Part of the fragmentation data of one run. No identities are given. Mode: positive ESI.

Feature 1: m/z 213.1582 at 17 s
[
84.9603  9%
85.0765  9%
97.0764  8%
98.0968  11%
99.0924  9%
111.0920  9%
113.0711  15%
125.1070  8%
195.1492  14%
213.1588  100%
]

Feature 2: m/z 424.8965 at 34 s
[
90.9771  100%
91.1009  2%
158.9642  2%
179.1854  2%
220.9343  89%
288.9215  51%
313.3889  3%
]

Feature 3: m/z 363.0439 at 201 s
[
84.9601  5%
180.0446  9%
198.0551  3%
208.0392  23%
226.0500  9%
271.0866  3%
317.0372  6%
335.0480  45%
353.0588  100%
363.0432  45%
]

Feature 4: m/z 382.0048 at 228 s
[
340.9768  15%
358.9890  100%
359.0345  5%
377.0011  15%
379.3326  3%
]

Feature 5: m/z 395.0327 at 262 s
[
80.9485  5%
306.0637  3%
349.0287  7%
352.0156  10%
367.0383  98%
369.0242  3%
370.0257  15%
385.0488  100%
390.0594  2%
395.0346  3%
]

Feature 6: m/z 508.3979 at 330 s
[
80.9481  1%
208.2220  1%
269.8161  1%
312.8941  2%
312.9263  2%
405.3336  29%
421.3286  100%
508.3970  31%
]

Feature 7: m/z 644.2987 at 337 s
[
268.0964  100%
286.1069  51%
314.1382  26%
]

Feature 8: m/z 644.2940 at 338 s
[
268.0966  100%
286.1072  57%
314.1385  38%
]

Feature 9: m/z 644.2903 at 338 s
[
268.0966  100%
286.1072  55%
314.1385  31%
]

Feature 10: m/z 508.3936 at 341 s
[
201.1733  2%
255.0410  2%
257.9332  2%
395.3489  3%
405.3342  32%
421.3286  100%
469.2942  2%
508.3960  28%
]

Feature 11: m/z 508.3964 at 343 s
[
93.8582  2%
160.8490  2%
289.9778  2%
395.3508  7%
405.3330  32%
421.3287  100%
452.3676  4%
508.3937  31%
]

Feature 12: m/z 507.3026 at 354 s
[
97.0288  100%
104.1186  3%
104.9683  5%
122.9781  3%
164.9895  6%
194.9996  27%
237.0096  13%
312.9758  3%
447.0523  3%
507.3021  92%
]

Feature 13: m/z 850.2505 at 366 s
[
91.0579  67%
167.0554  15%
223.0638  27%
225.0432  23%
268.9774  15%
285.0097  71%
299.0614  69%
355.0699  100%
359.0272  47%
371.1025  18%
]

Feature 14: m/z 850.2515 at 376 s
[
91.0579  74%
167.0558  19%
223.0642  20%
225.0422  27%
285.0095  63%
299.0610  62%
355.0704  100%
359.0287  55%
371.1013  24%
429.0897  21%
]

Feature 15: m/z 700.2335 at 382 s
[
91.0579  71%
223.0637  29%
225.0433  23%
281.0505  12%
285.0094  68%
299.0613  76%
355.0702  100%
359.0284  55%
371.1013  22%
429.0870  20%
]

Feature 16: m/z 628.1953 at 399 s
[
91.0579  84%
223.0632  53%
225.0430  52%
268.9782  22%
285.0093  84%
299.0615  66%
310.2743  20%
355.0698  100%
359.0290  36%
371.1024  26%
]

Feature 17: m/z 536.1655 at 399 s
[
91.0578  14%
149.0449  24%
167.0553  27%
239.0957  7%
281.0504  14%
283.0303  8%
299.0615  100%
344.9758  15%
359.0278  8%
415.0362  10%
]

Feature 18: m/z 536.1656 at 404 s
[
91.0579  14%
149.0449  18%
167.0555  25%
239.0946  8%
281.0509  15%
283.0303  8%
299.0616  100%
344.9765  17%
359.0281  8%
415.0363  12%
]

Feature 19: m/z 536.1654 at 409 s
[
91.0579  12%
149.0449  19%
167.0555  26%
239.0950  8%
281.0509  15%
283.0303  7%
299.0617  100%
344.9764  15%
359.0284  8%
415.0367  14%
]

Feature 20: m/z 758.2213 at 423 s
[
91.0579  28%
149.0448  22%
167.0554  29%
225.0429  19%
239.0949  22%
281.0508  15%
299.0616  100%
344.9762  14%
355.0698  13%
359.0282  37%
]

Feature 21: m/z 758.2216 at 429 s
[
91.0579  33%
149.0449  22%
167.0554  32%
225.0429  20%
239.0949  25%
281.0510  14%
299.0617  100%
344.9763  18%
359.0284  36%
415.0367  13%
]

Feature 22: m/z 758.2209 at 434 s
[
91.0578  34%
149.0448  23%
167.0554  33%
225.0428  22%
239.0947  22%
281.0508  15%
299.0615  100%
344.9760  16%
355.0697  11%
359.0283  33%
]

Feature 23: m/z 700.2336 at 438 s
[
91.0579  61%
223.0636  25%
225.0428  28%
268.9782  18%
285.0095  72%
299.0616  78%
355.0698  100%
359.0282  50%
371.1010  22%
429.0888  18%
]

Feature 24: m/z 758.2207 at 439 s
[
91.0579  32%
149.0448  25%
167.0555  30%
225.0428  21%
239.0948  23%
281.0503  16%
299.0616  100%
344.9761  17%
359.0284  36%
415.0360  13%
]

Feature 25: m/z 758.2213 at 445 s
[
91.0579  34%
149.0449  23%
167.0554  29%
225.0428  21%
239.0951  22%
281.0511  15%
299.0616  100%
344.9770  15%
355.0699  13%
359.0284  37%
]

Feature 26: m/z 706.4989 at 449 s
[
313.1561  4%
327.0771  14%
383.1403  36%
439.2034  64%
495.2656  100%
516.4183  3%
551.3289  51%
607.2936  4%
607.3907  49%
663.4539  34%
]

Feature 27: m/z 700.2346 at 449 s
[
91.0579  60%
223.0634  26%
225.0428  24%
268.9786  15%
285.0095  58%
299.0615  71%
355.0699  100%
359.0282  49%
371.1003  22%
429.0887  18%
]

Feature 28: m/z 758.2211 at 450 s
[
91.0579  31%
149.0448  23%
167.0554  30%
225.0429  17%
239.0949  23%
281.0510  15%
299.0616  100%
344.9768  16%
355.0699  16%
359.0283  38%
]

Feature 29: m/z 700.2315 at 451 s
[
91.0579  72%
167.0559  18%
223.0636  28%
225.0429  25%
268.9770  22%
285.0094  61%
299.0616  80%
355.0697  100%
359.0278  59%
371.0992  26%
]

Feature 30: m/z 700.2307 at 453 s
[
91.0580  53%
223.0638  24%
225.0429  15%
268.9785  15%
285.0096  57%
299.0623  62%
355.0702  100%
359.0282  45%
371.1019  24%
429.0882  18%
]

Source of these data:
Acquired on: Q Exactive
Preparation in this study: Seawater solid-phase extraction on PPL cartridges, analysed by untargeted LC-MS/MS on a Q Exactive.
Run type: pooled QC
Study: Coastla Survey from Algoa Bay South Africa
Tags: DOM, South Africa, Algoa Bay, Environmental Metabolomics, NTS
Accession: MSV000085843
